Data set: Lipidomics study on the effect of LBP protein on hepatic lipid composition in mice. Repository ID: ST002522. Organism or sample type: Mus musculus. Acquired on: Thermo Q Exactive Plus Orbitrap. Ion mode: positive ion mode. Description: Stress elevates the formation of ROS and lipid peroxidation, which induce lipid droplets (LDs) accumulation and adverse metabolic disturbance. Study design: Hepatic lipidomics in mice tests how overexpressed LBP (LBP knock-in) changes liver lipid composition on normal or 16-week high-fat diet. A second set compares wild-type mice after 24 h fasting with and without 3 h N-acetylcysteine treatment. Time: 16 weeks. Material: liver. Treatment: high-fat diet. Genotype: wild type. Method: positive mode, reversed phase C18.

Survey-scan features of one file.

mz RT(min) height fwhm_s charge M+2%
223.9436 16.09 2.3e5 12 - -
796.7415 16.09 1.9e5 16 - -
337.2749 16.09 1.8e5 9 - -
447.3492 16.09 1.8e5 29 - -
215.1288 16.09 1.7e5 54 - -
578.5252 16.09 1.6e5 8 - -
224.9253 16.09 1.5e5 11 - -
928.8352 16.11 1.9e6 14 1 -
914.8221 16.11 1.9e6 9 1 24
965.7036 16.11 1.5e6 7 1 -
874.7758 16.11 1.5e6 19 - -
391.2859 16.11 1.2e6 288 - -
865.6719 16.11 1.1e6 9 1 27
991.7189 16.11 5.8e5 5 1 -
211.1824 16.11 3.5e5 10 - -
887.7953 16.11 3.2e5 11 - -
1726.4221 16.11 2.4e5 7 1 -
629.5537 16.11 2.4e5 5 - -
211.1884 16.11 2.3e5 9 - -
243.0204 16.11 1.9e5 58 - -
265.2174 16.11 1.4e5 287 - -
317.1461 16.11 1.4e5 53 - -
357.3013 16.11 1.3e5 66 - -
253.1808 16.11 1.1e5 52 - -
331.2854 16.11 1.1e5 61 - -
309.2436 16.11 1.1e5 130 - -
241.1445 16.11 1.1e5 18 - -
362.2914 16.11 1.0e5 55 - -
207.1751 16.11 1.0e5 12 - -
573.4904 16.14 3.5e5 15 - -
394.3542 16.14 1.7e5 22 - -
468.3919 16.14 1.7e5 47 - -
287.2227 16.14 1.3e5 29 - -
1702.4193 16.16 4.6e5 7 1 -
570.4598 16.16 2.4e5 48 - -
331.1616 16.16 1.8e5 44 - -
424.3650 16.16 1.3e5 16 - -
887.7142 16.18 5.6e5 10 1 -
1752.4339 16.18 4.6e5 9 1 -
223.1702 16.18 1.7e5 32 - -
882.7580 16.20 2.6e6 9 1 -
888.7680 16.20 1.2e6 6 1 -
996.8070 16.20 1.1e6 11 1 -
217.1082 16.20 5.1e5 230 - -
780.7108 16.20 3.9e5 9 - -
253.2173 16.20 3.3e5 129 - -
230.4408 16.22 2.6e6 6 - -
977.8383 16.22 1.7e6 6 - -
962.8158 16.22 1.4e6 9 1 -
870.6589 16.22 9.4e5 11 - -
870.6784 16.22 7.4e5 10 - -
231.4291 16.22 5.6e5 5 - -
922.8865 16.22 4.7e5 6 - -
750.5619 16.22 4.1e5 33 - -
758.2252 16.22 3.3e5 15 - -
482.4072 16.22 3.1e5 59 - -
551.5056 16.22 2.7e5 44 - -
496.4231 16.22 2.4e5 26 - -
325.2388 16.22 2.1e5 19 - -
988.8224 16.22 2.0e5 9 - -
230.1973 16.24 1.8e6 5 - -
1030.8842 16.24 1.6e6 8 1 -
1778.4501 16.24 1.3e6 6 1 -
230.4481 16.24 1.2e6 5 - -
967.7187 16.24 1.1e6 9 1 -
975.7476 16.24 1.0e6 5 - -
993.7180 16.24 1.0e6 6 1 -
912.7936 16.24 1.0e6 10 - -
561.5604 16.24 1.0e6 5 - -
961.8021 16.24 7.4e5 6 - -
853.7319 16.24 6.3e5 8 1 -
1024.8255 16.24 6.0e5 5 - -
236.6939 16.24 5.9e5 6 - -
236.9449 16.24 4.6e5 6 - -
895.8151 16.24 3.9e5 9 - -
245.1394 16.24 3.1e5 107 - -
314.2697 16.24 2.3e5 25 - -
772.6182 16.24 2.2e5 10 - -
217.6862 16.26 2.0e6 10 2 -
1016.8683 16.26 1.6e6 6 1 -
217.9370 16.26 1.2e6 10 - -
1728.4347 16.26 1.0e6 13 1 -
217.6929 16.26 9.9e5 11 - -
806.7267 16.26 8.2e5 7 1 -
901.7990 16.26 7.4e5 15 - -
217.9436 16.26 5.8e5 13 - -
933.6716 16.26 4.5e5 13 - -
392.2891 16.26 4.3e5 28 - -
369.3531 16.26 4.0e5 12 - -
983.6874 16.26 4.0e5 5 - -
314.2786 16.26 4.0e5 14 - -
219.1758 16.26 3.7e5 15 - -
293.2123 16.26 3.7e5 368 - -
218.9253 16.26 3.7e5 14 - -
579.5367 16.26 2.2e5 39 - -
235.1703 16.26 2.1e5 46 - -
837.6989 16.28 7.5e5 5 - -
281.2487 16.28 6.7e5 375 - -
462.1487 16.28 4.0e5 27 - -
280.2365 16.28 2.5e5 18 - -
1447.0403 16.33 9.8e5 9 1 44
1421.0261 16.33 7.4e5 5 1 -
1473.0579 16.33 5.1e5 8 - -
578.5248 16.33 3.5e5 12 - -
889.7297 16.35 1.7e6 5 1 -
913.8093 16.35 9.2e5 13 - -
267.1967 16.35 4.2e5 236 - -
771.6135 16.35 4.0e5 9 - -
909.8682 16.35 3.3e5 5 - -
1454.0057 16.35 2.3e5 5 - -
913.7300 16.37 1.0e6 4 1 -
938.8106 16.39 2.3e6 6 1 -
224.4477 16.39 2.3e6 6 - -
977.7614 16.39 2.0e6 6 1 -
998.8216 16.39 1.9e6 8 1 89
230.9444 16.39 1.5e6 6 - -
969.7196 16.39 1.4e6 5 1 26
979.8540 16.39 9.8e5 5 - -
983.8768 16.39 9.1e5 5 - -
280.1635 16.39 8.0e5 57 - -
854.8114 16.39 5.8e5 30 - -
995.7347 16.39 5.7e5 6 - -
225.4289 16.39 5.7e5 6 - -
965.8356 16.39 5.3e5 8 - -
282.2802 16.39 4.2e5 86 - -
985.7014 16.39 3.9e5 8 - -
231.9329 16.39 3.3e5 5 - -
934.7889 16.41 2.2e6 8 1 -
251.2016 16.41 6.7e5 48 - -
228.1061 16.41 6.2e5 35 - -
225.6798 16.41 4.3e5 6 - -
271.2278 16.41 4.1e5 137 - -
1003.7771 16.41 3.2e5 8 - -
231.2033 16.41 3.2e5 5 - -
768.7114 16.43 1.9e6 6 1 -
1730.4513 16.43 1.6e6 6 1 -
265.2170 16.43 1.9e5 8 - -
890.8227 16.45 2.7e6 6 - -
904.8331 16.45 2.6e6 7 1 -
1757.4674 16.45 1.2e6 7 - -
980.7800 16.45 5.0e5 8 - -
358.3695 16.45 3.5e5 8 - -
211.6927 16.47 2.4e6 6 - -
573.4901 16.47 2.0e6 5 - -
549.4905 16.47 1.7e6 3 - -
888.8043 16.47 1.5e6 7 - -
601.5219 16.49 2.8e6 8 1 -
915.8254 16.51 2.7e6 6 - -
874.8797 16.51 2.5e6 9 - -
873.2406 16.51 2.4e6 5 - -
219.4293 16.51 1.1e6 7 - -
383.3323 16.51 9.3e5 460 - -
984.8896 16.53 2.7e6 9 - -
224.7008 16.53 2.2e6 8 - -
1753.5265 16.53 1.9e6 7 1 -
224.9514 16.53 1.4e6 7 - -
297.2437 16.53 8.7e5 389 - -
1032.8984 16.55 1.4e6 10 1 -
269.2274 16.55 1.3e6 9 - -
269.2124 16.55 6.6e5 164 - -
230.9517 16.57 2.1e6 6 - -
964.8299 16.57 2.0e6 3 - -
1018.8857 16.57 1.8e6 13 1 -
1782.4836 16.57 1.7e6 8 1 -
967.8549 16.57 1.6e6 3 - -
1777.5270 16.57 1.5e6 7 - -
963.8202 16.57 9.4e5 6 - -
237.1983 16.57 8.6e5 10 - -
808.7434 16.61 2.0e6 5 - -
537.1680 16.61 5.4e5 10 - -
979.7774 16.63 7.3e5 6 - -
782.7279 16.63 5.3e5 6 - -
839.7131 16.65 2.1e6 5 - -
1746.4821 16.65 6.0e5 5 1 -
611.1879 16.67 7.5e5 10 - -
231.2051 16.68 2.2e6 6 2 -
966.8456 16.68 1.8e6 6 - -
981.8711 16.68 1.7e6 7 - -
1034.9155 16.68 1.4e6 8 1 -
231.4555 16.68 1.3e6 10 - -
1002.8442 16.68 1.2e6 13 - -
965.8320 16.68 1.2e6 11 - -
1001.8416 16.68 7.8e5 12 - -
224.9518 16.70 2.4e6 5 - -
939.8177 16.70 2.3e6 6 - -
940.8281 16.70 2.2e6 6 1 -
971.7387 16.70 1.1e6 9 - -
281.2486 16.73 7.6e5 10 - -
225.9330 16.73 7.3e5 7 - -
217.1081 16.73 5.8e5 10 - -
957.7834 16.75 1.6e6 8 - -
981.7912 16.75 1.1e6 6 - -
251.2016 16.75 7.8e5 7 - -
826.7793 16.77 1.4e6 4 - -
279.0944 16.80 1.7e6 21 - -
225.4553 16.82 2.7e6 10 - -
551.5052 16.82 2.0e6 9 - -
938.8181 16.86 2.2e6 17 - -
1783.5745 16.88 2.3e6 5 1 -
1788.5249 16.88 1.8e6 5 - -
